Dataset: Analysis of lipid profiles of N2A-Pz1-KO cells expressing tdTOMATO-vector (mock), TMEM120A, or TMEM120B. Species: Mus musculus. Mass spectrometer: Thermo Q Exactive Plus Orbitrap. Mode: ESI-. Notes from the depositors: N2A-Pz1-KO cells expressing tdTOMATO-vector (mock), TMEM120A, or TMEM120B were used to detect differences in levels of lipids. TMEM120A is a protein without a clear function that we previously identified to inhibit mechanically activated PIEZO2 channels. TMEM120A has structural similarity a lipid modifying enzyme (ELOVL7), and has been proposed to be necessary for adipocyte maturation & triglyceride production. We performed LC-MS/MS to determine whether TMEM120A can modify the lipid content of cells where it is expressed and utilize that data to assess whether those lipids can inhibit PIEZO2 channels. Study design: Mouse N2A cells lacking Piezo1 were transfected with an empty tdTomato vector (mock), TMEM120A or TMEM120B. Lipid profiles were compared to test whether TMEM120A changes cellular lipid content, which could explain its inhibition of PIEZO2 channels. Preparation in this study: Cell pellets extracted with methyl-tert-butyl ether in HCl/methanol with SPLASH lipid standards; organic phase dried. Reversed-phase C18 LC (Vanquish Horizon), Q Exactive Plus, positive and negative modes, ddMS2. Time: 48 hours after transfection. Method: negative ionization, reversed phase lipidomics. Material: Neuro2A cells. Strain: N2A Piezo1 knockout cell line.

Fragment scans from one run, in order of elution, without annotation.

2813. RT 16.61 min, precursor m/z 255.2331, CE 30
mz,intensity
255.1779,1
255.2331,100
255.2886,1

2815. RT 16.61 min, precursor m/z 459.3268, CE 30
mz,intensity
51.0385,5
53.0289,2
96.9680,3
97.0307,5
225.1245,2
355.7304,3
443.3628,3
459.3275,100

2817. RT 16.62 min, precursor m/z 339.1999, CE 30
mz,intensity
92.9281,1
97.0318,2
105.9306,1
170.1961,1
183.0126,3
234.1116,1
239.8449,1
339.2000,100

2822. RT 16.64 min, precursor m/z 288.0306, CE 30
mz,intensity
59.0138,100
61.9883,13
115.9209,1
116.9284,1
158.9393,10
185.9621,1
203.9730,8
206.0069,3
227.9737,9
228.9814,1
229.9895,2
260.9704,1
288.0310,3

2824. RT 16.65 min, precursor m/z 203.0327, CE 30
mz,intensity
59.0137,3
121.0296,100

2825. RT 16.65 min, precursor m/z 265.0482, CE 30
mz,intensity
61.9883,1
72.0125,4
96.9602,36
97.0311,1
121.0296,100
265.0504,4

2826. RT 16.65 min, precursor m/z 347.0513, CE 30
mz,intensity
94.9181,5
96.9602,7
97.0303,9
121.0296,100
189.0328,5
203.0326,13
265.0483,18
265.1479,79

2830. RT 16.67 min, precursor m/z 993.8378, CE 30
mz,intensity
97.0282,100
97.0333,61
133.8786,70
270.8553,59
283.2632,98
327.8184,66
335.3455,64
532.3939,57
553.2655,66
636.0646,74

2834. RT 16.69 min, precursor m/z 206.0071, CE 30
mz,intensity
61.9883,100
97.0299,2
121.0297,2
206.0074,1

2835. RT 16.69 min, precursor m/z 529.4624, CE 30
mz,intensity
70.0814,12
73.0693,12
75.0166,14
90.8645,14
233.9024,14
302.7784,14
529.4647,100

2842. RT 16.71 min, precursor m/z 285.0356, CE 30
mz,intensity
59.0137,12
97.0272,2
97.0330,1
121.0296,100
141.0173,6
203.0329,32
253.0575,1

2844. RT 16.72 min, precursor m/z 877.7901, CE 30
mz,intensity
97.0289,100
134.1740,65
216.9933,66
466.7058,68

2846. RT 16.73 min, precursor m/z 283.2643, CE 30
mz,intensity
72.0307,1
283.2644,100

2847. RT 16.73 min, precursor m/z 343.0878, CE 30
mz,intensity
57.0851,2
59.0137,100
65.0225,2
97.0321,2
116.9725,4
121.0294,8
178.9880,8
199.0458,3
203.0368,2
241.0199,6
241.0565,24
283.2643,4

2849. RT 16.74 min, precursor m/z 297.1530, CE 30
mz,intensity
81.0806,1
97.0306,2
183.0123,4
282.9664,1
297.1533,100

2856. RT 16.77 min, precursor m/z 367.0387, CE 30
mz,intensity
59.0137,19
61.9883,5
66.0619,3
71.8788,3
97.0282,5
121.0296,100
141.0169,8
203.0325,46
283.2647,4

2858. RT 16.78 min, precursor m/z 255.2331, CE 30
mz,intensity
255.1782,1
255.2332,100
255.2887,1

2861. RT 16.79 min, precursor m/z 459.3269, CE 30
mz,intensity
51.0385,5
97.0276,13
97.0343,5
121.0294,3
459.3268,100

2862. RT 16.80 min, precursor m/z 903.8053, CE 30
mz,intensity
97.0273,100
97.0326,79
144.1204,78
561.6118,85

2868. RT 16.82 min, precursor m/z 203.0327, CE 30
mz,intensity
59.0138,3
121.0296,100

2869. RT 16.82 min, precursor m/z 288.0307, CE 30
mz,intensity
59.0138,100
61.9883,15
97.0312,2
116.9287,1
122.1499,1
158.9393,8
185.9628,3
203.9734,7
206.0075,5
227.9735,8
228.9807,2
229.9893,2
260.9713,1
288.0299,2

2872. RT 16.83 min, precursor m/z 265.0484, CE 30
mz,intensity
96.9602,34
121.0296,100
265.0500,4

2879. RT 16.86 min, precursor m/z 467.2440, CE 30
mz,intensity
59.0137,100
69.6755,9
72.8133,16
72.8191,19
72.8227,18
72.8261,12
101.4841,9
109.7241,11
120.2132,9
171.2906,8
259.0216,8
273.3433,10
336.5696,9

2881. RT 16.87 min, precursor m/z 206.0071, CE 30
mz,intensity
61.9883,100
121.0296,2

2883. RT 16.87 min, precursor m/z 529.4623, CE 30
mz,intensity
97.0274,18
106.0632,12
297.9604,13
484.0830,16
529.4604,100

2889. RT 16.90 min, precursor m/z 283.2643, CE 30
mz,intensity
283.2643,100

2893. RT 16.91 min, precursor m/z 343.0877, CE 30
mz,intensity
59.0137,100
97.0325,3
109.1077,2
121.0297,7
178.9883,10
241.0194,6
241.0561,25
262.8341,2
266.2437,2
283.2646,3

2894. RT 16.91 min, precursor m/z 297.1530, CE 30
mz,intensity
51.9212,1
72.0122,9
97.0310,3
121.0294,2
127.1199,1
183.0124,5
253.2521,2
297.1533,100

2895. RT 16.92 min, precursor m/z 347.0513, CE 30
mz,intensity
59.0137,5
61.9884,6
96.9605,6
97.0292,11
103.8733,5
121.0296,100
131.9514,4
203.0332,9
212.9025,5
265.0496,26
265.1483,52
284.1218,5

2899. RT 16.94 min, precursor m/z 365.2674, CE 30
mz,intensity
59.0138,12
97.0272,4
104.9784,1
118.9699,3
201.0254,3
231.7686,2
245.7549,2
255.2329,2
283.2392,2
283.2643,100
365.2673,25

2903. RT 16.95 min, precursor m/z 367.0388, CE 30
mz,intensity
59.0138,13
97.0315,7
121.0296,100
141.0171,11
159.9707,4
203.0329,58
237.2958,4
285.2708,4

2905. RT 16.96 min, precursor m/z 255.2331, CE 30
mz,intensity
72.0464,1
72.0510,1
255.2332,100

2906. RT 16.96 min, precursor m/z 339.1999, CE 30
mz,intensity
72.9695,1
87.1170,1
92.9278,1
97.0291,2
121.0294,1
170.0499,1
176.9574,1
183.0126,3
257.2400,1
339.2001,100

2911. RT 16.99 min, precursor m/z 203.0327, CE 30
mz,intensity
59.0138,3
121.0296,100

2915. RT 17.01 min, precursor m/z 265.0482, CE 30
mz,intensity
96.9602,27
121.0296,100
265.0486,5

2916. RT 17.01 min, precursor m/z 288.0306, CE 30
mz,intensity
59.0137,100
61.9883,13
97.0280,1
116.9282,1
158.9388,7
158.9742,1
185.9619,2
203.9733,9
206.0071,5
227.9730,8
228.9823,1
229.9889,1
260.9714,1
288.0305,2

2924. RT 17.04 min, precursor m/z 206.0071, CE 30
mz,intensity
61.9883,100
121.0296,2

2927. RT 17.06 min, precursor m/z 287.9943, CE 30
mz,intensity
59.0137,100
61.9884,13
97.0270,1
97.0323,1
115.9210,2
158.9392,7
185.9628,2
203.9732,8
206.0080,3
227.9730,9
228.0092,2
229.9892,2
260.9712,2
287.9955,3

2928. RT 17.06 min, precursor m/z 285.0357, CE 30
mz,intensity
59.0139,11
97.0308,5
107.9026,1
121.0296,100
133.8884,1
141.0167,3
203.0329,29
206.8752,1

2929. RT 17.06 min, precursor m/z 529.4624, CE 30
mz,intensity
68.9629,12
97.0303,31
287.3131,14
332.7668,12
529.4633,100

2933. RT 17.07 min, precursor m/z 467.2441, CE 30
mz,intensity
51.9038,10
59.0138,100
63.0880,10
91.9951,10
97.0316,12
151.0896,10
247.7946,11
286.2087,10

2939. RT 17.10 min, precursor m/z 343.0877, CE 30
mz,intensity
59.0137,100
97.0286,3
110.0532,1
116.9730,2
121.0296,6
178.9881,11
199.0461,4
241.0203,5
241.0564,20
260.8936,2
261.0658,2

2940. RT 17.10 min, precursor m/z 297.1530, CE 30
mz,intensity
97.0305,3
138.1207,1
153.0679,2
179.0421,1
183.0125,4
199.9215,2
279.2333,1
297.1532,100

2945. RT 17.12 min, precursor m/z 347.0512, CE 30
mz,intensity
94.9392,4
96.9595,6
97.0304,9
121.0296,100
203.0328,12
265.0486,21
265.1481,63

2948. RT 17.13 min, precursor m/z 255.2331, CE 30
mz,intensity
71.9302,1
97.0308,1
255.2332,100

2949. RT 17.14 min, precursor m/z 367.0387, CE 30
mz,intensity
59.0137,10
63.8884,3
97.0328,4
121.0296,100
135.8340,3
141.0176,8
203.0328,41
220.9455,3
267.8283,3
300.8275,4
310.3737,4
355.3591,3

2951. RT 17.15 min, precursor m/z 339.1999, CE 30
mz,intensity
92.9280,2
97.0296,2
183.0125,3
213.7941,1
314.2989,1
339.2000,100

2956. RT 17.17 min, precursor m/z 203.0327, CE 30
mz,intensity
59.0138,3
121.0296,100

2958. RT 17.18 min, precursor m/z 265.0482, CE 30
mz,intensity
96.9602,29
121.0296,100
265.0499,5

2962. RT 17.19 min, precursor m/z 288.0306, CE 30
mz,intensity
59.0137,100
61.9883,14
97.0278,2
97.0332,2
116.9288,1
158.9392,6
185.9626,1
203.9733,11
206.0069,3
227.9736,9
228.9816,2
229.9883,2
260.9689,1
288.0307,3

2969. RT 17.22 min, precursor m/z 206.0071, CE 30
mz,intensity
61.9883,100
121.0296,2

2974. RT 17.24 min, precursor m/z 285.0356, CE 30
mz,intensity
56.0388,1
59.0137,13
72.0568,5
72.0612,2
97.0288,2
121.0296,100
141.0173,5
203.0329,35
216.9090,1
225.0246,1

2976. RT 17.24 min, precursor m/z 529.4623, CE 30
mz,intensity
59.9539,12
97.0313,24
283.2643,20
404.3220,13
428.5179,15
443.6870,13
529.4652,100

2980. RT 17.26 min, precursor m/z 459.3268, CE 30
mz,intensity
51.0386,6
59.0137,5
97.0324,4
459.3269,100

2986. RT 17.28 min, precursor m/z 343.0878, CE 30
mz,intensity
59.0138,100
97.0287,4
97.0341,2
116.0589,2
116.9731,3
121.0296,9
178.9883,12
199.0085,3
199.0454,4
241.0201,5
241.0564,30
283.2646,3

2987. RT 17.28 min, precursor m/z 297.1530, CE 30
mz,intensity
59.0138,2
94.9253,1
97.0287,2
121.0292,1
183.0121,5
209.8556,1
270.8580,2
297.1532,100

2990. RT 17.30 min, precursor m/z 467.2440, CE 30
mz,intensity
59.0137,100
97.0289,14
97.0344,7
170.9969,8
250.3036,8
407.2806,8

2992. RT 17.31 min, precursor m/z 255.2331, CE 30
mz,intensity
255.1782,1
255.2332,100
255.2891,1

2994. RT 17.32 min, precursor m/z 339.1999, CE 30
mz,intensity
71.9330,5
92.9280,2
97.0308,2
121.0292,1
183.0123,4
339.2000,100

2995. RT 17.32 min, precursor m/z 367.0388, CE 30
mz,intensity
59.0137,11
97.0286,5
121.0296,100
141.0167,10
203.0331,50
283.1059,3
285.0644,3
285.2711,6

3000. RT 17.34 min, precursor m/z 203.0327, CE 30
mz,intensity
59.0137,3
121.0296,100

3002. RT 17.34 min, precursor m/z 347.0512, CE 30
mz,intensity
59.0138,6
61.9882,3
96.9603,7
97.0290,6
121.0296,100
203.0335,12
245.7764,4
265.0484,27
265.1481,61
302.0351,5

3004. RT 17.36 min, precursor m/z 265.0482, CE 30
mz,intensity
96.9602,29
97.0312,1
121.0296,100
265.0499,5

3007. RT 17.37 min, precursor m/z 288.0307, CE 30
mz,intensity
59.0138,100
61.9883,14
73.0453,4
97.0285,1
115.9206,1
158.9389,6
185.9632,2
203.9734,9
206.0071,3
227.9733,8
228.0090,1
229.9887,2
260.9721,2
288.0319,3

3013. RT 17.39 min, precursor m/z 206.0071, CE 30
mz,intensity
61.9883,100
121.0295,2

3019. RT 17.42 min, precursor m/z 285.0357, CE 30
mz,intensity
59.0138,11
62.9588,1
97.0306,2
121.0296,100
141.0171,6
203.0331,27
251.2562,1

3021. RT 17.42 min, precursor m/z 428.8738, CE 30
mz,intensity
59.0137,32
121.0295,100
174.8780,12
265.0486,17
265.1473,16
405.3598,15

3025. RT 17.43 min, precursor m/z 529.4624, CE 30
mz,intensity
57.8719,11
58.8317,9
72.8171,21
72.8224,24
72.8261,20
72.8296,15
83.0645,10
113.3427,10
302.5752,11
529.4615,100

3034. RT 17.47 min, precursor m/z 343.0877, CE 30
mz,intensity
59.0137,100
97.0306,4
116.9722,3
121.0295,6
178.9887,10
199.0092,4
199.0448,3
241.0201,6
241.0562,28
261.0670,4
283.2638,3

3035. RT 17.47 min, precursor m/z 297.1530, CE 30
mz,intensity
59.0135,1
97.0291,3
97.0344,1
183.0119,2
287.3560,1
297.1531,100

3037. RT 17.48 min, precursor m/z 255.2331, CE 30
mz,intensity
255.1778,1
255.1891,1
255.2332,100
255.2888,1

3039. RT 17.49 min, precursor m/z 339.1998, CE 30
mz,intensity
92.9282,2
97.0301,2
107.0074,1
121.0296,1
127.9965,1
183.0121,2
189.2318,1
197.8980,1
198.0362,1
257.2383,1
339.1999,100

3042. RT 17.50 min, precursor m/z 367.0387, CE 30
mz,intensity
51.9136,3
59.0137,13
97.0269,12
97.0336,7
100.0339,3
121.0296,100
136.8175,3
141.0168,11
201.8818,3
201.9050,5
203.0332,40
285.2716,4
310.1798,3

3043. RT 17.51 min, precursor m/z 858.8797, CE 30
mz,intensity
97.0310,14
103.8495,6
146.9475,6
205.1334,6
264.2702,20
331.3375,7
464.0379,7
551.2905,7
563.5880,100
607.5771,13

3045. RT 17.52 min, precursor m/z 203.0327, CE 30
mz,intensity
59.0137,3
121.0296,100

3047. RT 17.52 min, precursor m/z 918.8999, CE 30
mz,intensity
97.0319,18
148.0583,11
382.2274,10
512.9402,11
563.5892,100

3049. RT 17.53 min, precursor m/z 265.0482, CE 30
mz,intensity
96.9601,17
97.0308,1
121.0296,100
265.0496,5

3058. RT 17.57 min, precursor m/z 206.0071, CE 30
mz,intensity
61.9883,100
121.0295,2

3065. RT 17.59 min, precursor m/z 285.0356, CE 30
mz,intensity
50.8975,1
59.0137,10
97.0315,1
121.0296,100
141.0172,5
203.0331,30
211.0087,1

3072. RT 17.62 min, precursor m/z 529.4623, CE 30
mz,intensity
90.0204,10
97.0314,18
218.9395,12
295.1812,11
308.8411,11
365.2661,14
426.0874,16
529.4605,100

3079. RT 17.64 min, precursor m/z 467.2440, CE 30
mz,intensity
59.0138,100
97.0278,12
97.0332,11
107.8902,9
124.8856,10
218.7595,11
358.9062,12
367.1331,11
373.6702,11

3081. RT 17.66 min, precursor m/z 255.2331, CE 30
mz,intensity
72.0327,1
72.0371,1
255.2332,100

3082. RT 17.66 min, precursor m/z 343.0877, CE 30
mz,intensity
59.0137,100
79.0780,2
97.0310,4
116.9727,4
121.0296,6
171.9258,2
178.9884,13
199.0098,3
199.0447,2
241.0200,8
241.0563,27
283.2634,4
287.9890,2
339.8979,2

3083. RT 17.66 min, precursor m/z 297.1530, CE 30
mz,intensity
59.0138,2
69.9397,1
97.0290,3
121.0293,2
183.0118,2
273.1799,2
297.1532,100

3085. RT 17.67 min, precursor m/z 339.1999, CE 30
mz,intensity
59.0134,1
81.9842,1
92.9283,2
97.0323,1
129.0249,1
183.0121,3
235.7493,1
261.9486,1
339.2000,100

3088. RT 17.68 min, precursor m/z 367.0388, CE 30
mz,intensity
59.0138,12
83.0796,3
97.0277,4
121.0296,100
141.0171,8
203.0331,45
318.1979,3

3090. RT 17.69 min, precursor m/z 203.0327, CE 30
mz,intensity
59.0137,3
121.0296,100

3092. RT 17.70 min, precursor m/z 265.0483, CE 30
mz,intensity
72.0156,3
96.9602,24
97.0316,1
121.0296,100
265.0485,5

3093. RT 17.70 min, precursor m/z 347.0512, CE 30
mz,intensity
59.0139,6
80.0398,4
96.9603,10
97.0294,7
121.0296,100
203.0329,13
234.8622,4
265.0484,29
265.1480,57
284.1649,5

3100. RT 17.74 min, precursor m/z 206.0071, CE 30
mz,intensity
61.9883,100
121.0294,2

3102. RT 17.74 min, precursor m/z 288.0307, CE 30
mz,intensity
59.0138,100
61.9883,16
97.0319,2
115.9204,1
158.9392,6
185.9627,1
203.9728,8
206.0074,4
227.9733,9
228.9804,1
229.9895,2
243.2645,1
260.9709,2
288.0313,3
